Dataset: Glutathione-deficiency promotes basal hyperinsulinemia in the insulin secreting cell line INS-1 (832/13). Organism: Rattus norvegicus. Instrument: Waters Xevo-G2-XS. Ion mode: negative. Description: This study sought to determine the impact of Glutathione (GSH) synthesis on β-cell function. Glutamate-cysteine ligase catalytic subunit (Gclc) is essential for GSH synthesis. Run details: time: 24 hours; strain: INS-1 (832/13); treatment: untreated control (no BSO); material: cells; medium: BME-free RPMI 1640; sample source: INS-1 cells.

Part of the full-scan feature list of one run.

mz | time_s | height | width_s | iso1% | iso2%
273.002 | 470 | 2.4e4 | 2 | - | -
504.121 | 470 | 9.8e3 | 1 | - | -
464.099 | 470 | 3.3e4 | 1 | 21 | -
294.082 | 470 | 2.1e4 | 2 | - | -
553.095 | 470 | 1.9e4 | 1 | - | -
548.112 | 470 | 1.0e4 | 1 | - | -
349.053 | 470 | 8.3e3 | 2 | - | -
495.111 | 470 | 8.1e3 | 1 | - | -
306.075 | 470 | 8.0e3 | 1 | - | -
248.973 | 470 | 7.4e3 | 5 | - | -
191.270 | 470 | 7.3e3 | 2 | - | -
554.088 | 470 | 7.2e3 | 1 | - | -
679.816 | 471 | 1.6e4 | 2 | 122 | -
469.203 | 471 | 9.9e3 | 3 | 19 | -
1044.179 | 471 | 6.3e3 | 3 | 173 | -
866.745 | 471 | 5.3e3 | 2 | 127 | -
442.018 | 471 | 6.4e4 | 3 | 10 | -
680.068 | 471 | 2.4e4 | 2 | 47 | -
702.071 | 471 | 1.5e4 | 3 | 32 | 17
951.942 | 471 | 1.1e4 | 2 | 102 | -
1187.100 | 471 | 6.8e3 | 3 | 41 | -
662.308 | 471 | 2.5e4 | 2 | 5 | -
662.556 | 471 | 1.9e4 | 2 | - | -
1067.664 | 471 | 1.2e4 | 3 | - | -
1067.534 | 471 | 9.7e3 | 3 | - | -
662.809 | 471 | 9.6e3 | 2 | - | -
1067.410 | 471 | 8.0e3 | 3 | 84 | -
948.807 | 471 | 6.9e3 | 3 | - | -
948.698 | 471 | 6.3e3 | 2 | 93 | -
374.156 | 471 | 6.1e3 | 3 | - | -
1067.288 | 471 | 5.9e3 | 2 | 156 | -
949.143 | 471 | 5.2e3 | 2 | - | -
128.034 | 472 | 7.0e4 | 3 | - | -
320.388 | 472 | 4.4e4 | 2 | - | -
156.077 | 472 | 2.1e4 | 3 | 8 | -
216.052 | 472 | 2.0e4 | 3 | - | -
1067.657 | 472 | 9.9e3 | 2 | - | -
255.107 | 472 | 5.4e3 | 5 | - | -
447.941 | 472 | 6.5e4 | 3 | 10 | 36
1138.892 | 472 | 5.3e4 | 2 | 215 | -
196.062 | 472 | 5.2e4 | 3 | - | -
445.940 | 472 | 4.4e4 | 3 | - | -
444.941 | 472 | 4.0e4 | 3 | - | -
446.943 | 472 | 2.7e4 | 3 | - | -
342.044 | 472 | 2.6e4 | 2 | 13 | -
1073.003 | 472 | 2.5e4 | 3 | 110 | -
443.940 | 472 | 1.9e4 | 3 | - | -
404.064 | 472 | 1.5e4 | 2 | - | -
327.051 | 472 | 1.5e4 | 4 | - | -
172.061 | 472 | 1.3e4 | 3 | - | -
683.131 | 472 | 8.1e3 | 2 | - | -
380.030 | 472 | 7.9e3 | 3 | 20 | -
362.018 | 472 | 6.8e3 | 3 | - | -
179.123 | 472 | 5.7e3 | 4 | - | -
854.166 | 472 | 3.0e4 | 2 | 62 | -
1073.010 | 472 | 2.4e4 | 3 | 114 | -
853.917 | 472 | 1.8e4 | 2 | 161 | -
240.330 | 472 | 1.3e4 | 2 | - | -
714.999 | 472 | 1.0e4 | 2 | 120 | -
683.332 | 472 | 7.6e3 | 2 | - | -
338.047 | 473 | 1.8e4 | 2 | - | -
568.262 | 473 | 1.4e4 | 2 | - | -
568.010 | 473 | 1.4e4 | 2 | 78 | -
272.089 | 473 | 9.7e3 | 3 | - | -
259.024 | 473 | 7.9e3 | 3 | - | -
593.524 | 474 | 5.8e4 | 2 | - | -
593.273 | 474 | 4.5e4 | 2 | 90 | -
594.024 | 474 | 1.8e4 | 2 | - | -
1187.907 | 474 | 1.4e4 | 2 | 129 | -
1198.556 | 474 | 9.5e3 | 2 | 117 | -
798.695 | 474 | 5.1e3 | 2 | 117 | -
1076.550 | 474 | 1.2e4 | 2 | 178 | -
442.047 | 474 | 2.3e4 | 2 | 36 | -
885.110 | 474 | 9.2e3 | 3 | - | -
521.983 | 474 | 5.3e4 | 3 | 11 | 3
294.082 | 474 | 2.6e4 | 3 | - | -
543.142 | 474 | 9.3e3 | 2 | - | -
467.088 | 474 | 8.2e3 | 4 | - | -
308.097 | 474 | 6.6e3 | 3 | - | -
522.984 | 474 | 5.4e3 | 3 | 32 | -
237.090 | 474 | 5.1e3 | 4 | - | -
610.115 | 475 | 2.4e4 | 2 | 27 | 15
639.139 | 475 | 1.2e4 | 2 | 26 | -
769.016 | 475 | 8.4e3 | 2 | 103 | -
248.970 | 475 | 6.9e3 | 6 | - | -
306.075 | 475 | 6.3e3 | 3 | - | -
1154.034 | 475 | 2.4e4 | 2 | 117 | -
665.250 | 475 | 8.2e3 | 1 | 28 | -
618.097 | 475 | 7.5e3 | 3 | - | -
869.096 | 475 | 7.2e3 | 2 | 149 | -
811.705 | 475 | 5.2e4 | 2 | 141 | -
465.982 | 475 | 3.4e4 | 1 | - | -
387.046 | 475 | 1.5e4 | 8 | - | -
855.186 | 475 | 1.2e4 | 1 | 33 | 14
340.839 | 475 | 8.9e3 | 2 | - | -
608.778 | 475 | 6.7e3 | 2 | - | -
494.971 | 475 | 6.4e3 | 2 | - | -
238.891 | 476 | 7.1e4 | 3 | - | -
313.924 | 476 | 4.4e4 | 2 | - | -
400.956 | 476 | 1.8e4 | 4 | - | -
652.169 | 476 | 7.0e3 | 2 | - | -
158.924 | 476 | 4.1e4 | 3 | - | -
634.037 | 476 | 1.9e4 | 2 | 38 | -
633.786 | 476 | 1.4e4 | 2 | 99 | -
480.977 | 476 | 8.9e3 | 3 | 22 | -
805.369 | 476 | 5.7e3 | 2 | 134 | -
484.558 | 476 | 6.8e4 | 2 | - | -
484.382 | 476 | 6.5e4 | 2 | - | -
464.951 | 476 | 6.4e4 | 2 | - | -
504.948 | 476 | 5.1e4 | 3 | - | -
542.927 | 476 | 4.5e4 | 2 | 11 | -
564.951 | 476 | 2.0e4 | 3 | 32 | -
403.198 | 476 | 1.9e4 | 3 | - | -
251.961 | 476 | 1.4e4 | 3 | 24 | -
575.982 | 476 | 1.1e4 | 2 | - | -
493.945 | 476 | 1.1e4 | 2 | - | -
566.961 | 476 | 9.9e3 | 2 | 23 | -
487.243 | 476 | 9.3e3 | 1 | - | -
966.933 | 476 | 6.7e3 | 2 | 22 | -
502.989 | 477 | 7.4e4 | 3 | - | -
256.903 | 477 | 6.2e4 | 3 | - | -
520.014 | 477 | 9.9e3 | 5 | - | -
629.019 | 477 | 8.2e3 | 2 | - | -
134.046 | 477 | 7.6e3 | 5 | - | -
248.973 | 477 | 6.8e3 | 25 | - | -
520.999 | 477 | 3.3e4 | 3 | - | -
742.069 | 477 | 1.3e4 | 2 | - | -
441.032 | 477 | 7.5e3 | 3 | - | -
416.972 | 477 | 5.4e3 | 2 | - | -
309.505 | 477 | 5.2e3 | 2 | - | -
1016.462 | 477 | 3.9e4 | 3 | 107 | -
758.346 | 477 | 6.3e3 | 2 | - | -
677.637 | 477 | 5.8e3 | 2 | - | -
298.912 | 478 | 6.8e4 | 3 | - | -
372.962 | 478 | 4.0e4 | 3 | - | -
534.567 | 478 | 3.3e4 | 2 | 37 | -
1138.031 | 478 | 2.0e4 | 3 | 29 | -
1138.532 | 478 | 1.2e4 | 3 | - | -
710.167 | 478 | 9.3e3 | 2 | - | -
355.934 | 478 | 7.6e3 | 3 | - | -
236.904 | 478 | 6.7e3 | 5 | - | -
728.177 | 478 | 9.4e3 | 2 | 33 | 21
578.124 | 478 | 5.9e3 | 2 | - | -
554.124 | 478 | 5.1e3 | 3 | - | -
373.946 | 478 | 1.2e4 | 3 | - | -
540.052 | 478 | 5.3e3 | 10 | 23 | -
654.150 | 478 | 5.1e3 | 2 | - | -
610.114 | 479 | 2.6e4 | 6 | - | -
247.035 | 479 | 1.7e4 | 2 | - | -
159.056 | 479 | 1.1e4 | 2 | - | -
518.983 | 479 | 1.0e4 | 8 | - | -
203.044 | 479 | 5.2e3 | 2 | - | -
633.128 | 479 | 6.4e4 | 2 | 19 | 14
612.601 | 479 | 4.6e4 | 2 | - | -
715.113 | 479 | 4.0e4 | 3 | 24 | 13
621.166 | 479 | 3.2e4 | 3 | - | -
667.065 | 479 | 2.9e4 | 2 | 23 | 50
272.089 | 479 | 2.7e4 | 2 | 12 | -
304.060 | 479 | 2.1e4 | 2 | - | -
612.867 | 479 | 1.6e4 | 1 | - | -
615.143 | 479 | 1.5e4 | 3 | - | -
482.100 | 479 | 1.5e4 | 2 | - | -
338.048 | 479 | 1.3e4 | 2 | - | -
306.567 | 479 | 1.2e4 | 2 | - | -
623.149 | 479 | 1.1e4 | 3 | - | -
333.027 | 479 | 8.7e3 | 2 | 30 | -
305.382 | 479 | 8.5e3 | 1 | - | -
593.135 | 479 | 8.1e3 | 3 | - | -
800.831 | 479 | 7.9e3 | 2 | 80 | -
665.156 | 479 | 6.4e3 | 3 | 66 | -
316.058 | 479 | 6.1e3 | 2 | - | -
839.224 | 479 | 5.2e3 | 2 | - | -
548.112 | 479 | 2.3e4 | 3 | - | -
753.174 | 479 | 8.4e3 | 4 | - | -
778.206 | 479 | 5.3e3 | 3 | 44 | -
749.188 | 479 | 4.1e4 | 2 | 27 | 15
563.123 | 479 | 7.4e3 | 4 | - | -
990.962 | 479 | 7.2e3 | 2 | 102 | -
587.133 | 480 | 3.0e4 | 7 | - | -
566.183 | 480 | 1.5e4 | 1 | 27 | -
731.322 | 480 | 1.0e4 | 2 | 99 | -
500.101 | 480 | 8.8e3 | 3 | - | -
520.567 | 480 | 7.1e3 | 2 | - | -
438.081 | 480 | 6.4e3 | 3 | - | -
622.166 | 480 | 5.9e3 | 5 | - | -
771.186 | 480 | 5.5e3 | 3 | - | -
1050.490 | 480 | 1.1e4 | 2 | 75 | -
582.117 | 480 | 6.2e3 | 4 | - | -
840.384 | 480 | 6.0e3 | 2 | - | -
294.082 | 480 | 7.9e4 | 13 | 11 | -
744.175 | 480 | 1.5e4 | 2 | 30 | -
217.119 | 480 | 1.3e4 | 3 | - | -
552.169 | 480 | 1.3e4 | 2 | 26 | -
555.065 | 480 | 6.9e3 | 2 | - | -
840.189 | 480 | 6.7e3 | 2 | - | -
495.958 | 480 | 6.4e3 | 4 | - | -
585.954 | 480 | 6.2e3 | 2 | - | -
1050.234 | 480 | 5.5e3 | 2 | 178 | -
145.375 | 481 | 2.7e4 | 2 | - | -
483.971 | 481 | 2.6e4 | 2 | - | -
